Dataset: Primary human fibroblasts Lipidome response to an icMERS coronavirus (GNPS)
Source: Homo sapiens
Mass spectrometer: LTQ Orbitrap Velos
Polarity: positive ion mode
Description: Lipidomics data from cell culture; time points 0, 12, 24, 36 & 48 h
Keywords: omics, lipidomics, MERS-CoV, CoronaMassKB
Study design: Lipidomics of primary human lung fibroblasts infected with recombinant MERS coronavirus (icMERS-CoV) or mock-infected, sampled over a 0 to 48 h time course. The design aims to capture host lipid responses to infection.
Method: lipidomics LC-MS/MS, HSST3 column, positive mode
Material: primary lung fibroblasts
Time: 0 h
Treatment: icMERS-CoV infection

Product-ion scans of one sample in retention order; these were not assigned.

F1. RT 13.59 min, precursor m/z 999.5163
(981.415 14.7) (967.458 14.3) (941.658 100.0) (940.763 21.0) (939.356 15.8) (897.680 16.7) (851.488 19.8) (799.520 15.7) (669.562 15.2) (538.440 14.0)

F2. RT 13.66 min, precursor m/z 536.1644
(415.035 38.6) (359.027 15.6) (344.975 23.3) (341.017 8.2) (299.061 100.0) (281.050 59.5) (223.063 10.0) (221.083 10.1) (167.055 15.6) (149.044 53.0)

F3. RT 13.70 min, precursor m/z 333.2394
(315.210 58.9) (303.250 11.4) (297.226 4.4) (287.208 12.8) (275.160 5.4) (273.228 5.4) (257.191 4.4) (251.151 4.6) (233.131 100.0) (149.001 5.8)

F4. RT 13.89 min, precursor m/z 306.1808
(289.249 28.1) (288.306 61.1) (287.353 13.6) (278.281 7.1) (274.214 8.2) (271.202 5.1) (250.251 12.9) (223.167 100.0) (222.175 38.4) (177.090 9.8)

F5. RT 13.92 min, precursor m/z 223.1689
(207.018 31.4) (205.116 100.0) (195.247 8.5) (187.162 9.2) (177.041 35.9) (167.077 10.1) (165.081 11.9) (153.046 14.2) (149.110 11.1) (139.080 19.8)

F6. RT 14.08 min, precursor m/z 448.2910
(420.383 7.8) (390.235 17.3) (364.254 10.9) (336.286 14.7) (309.277 14.5) (306.180 12.9) (207.103 8.5) (140.143 100.0) (123.080 7.4) (97.065 9.3)

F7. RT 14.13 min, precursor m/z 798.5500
(279.222 19.3) (278.219 41.9) (277.215 42.7) (234.192 28.9) (233.189 37.8) (227.199 18.8) (177.111 18.5) (134.089 22.9) (133.085 100.0) (121.064 18.4)

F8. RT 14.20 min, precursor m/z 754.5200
(279.222 21.0) (278.218 44.4) (277.215 43.9) (234.192 28.1) (233.189 32.5) (177.111 23.3) (165.090 16.8) (134.089 27.7) (133.085 100.0) (121.064 19.3)

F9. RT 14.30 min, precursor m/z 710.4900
(279.222 26.6) (278.218 46.0) (277.215 41.3) (234.192 28.1) (233.189 33.3) (177.112 24.4) (165.090 25.0) (134.089 31.1) (133.085 100.0) (121.064 15.7)

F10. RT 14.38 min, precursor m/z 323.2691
(305.289 11.7) (291.305 11.3) (279.289 1.6) (277.253 2.6) (267.197 1.6) (265.299 81.8) (251.274 100.0) (249.312 1.7) (239.186 1.7) (221.219 2.8)

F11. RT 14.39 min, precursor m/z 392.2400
(392.243 100.0) (374.242 2.5) (364.249 1.7) (309.169 2.5) (308.186 56.2) (307.183 42.8) (306.180 13.2) (290.181 1.1) (224.110 0.6) (170.140 0.8)

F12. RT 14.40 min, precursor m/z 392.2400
(374.328 26.9) (364.316 3.8) (363.353 4.8) (309.225 9.9) (308.240 77.8) (307.253 100.0) (306.252 29.2) (290.238 3.7) (289.252 3.6) (224.160 2.5)
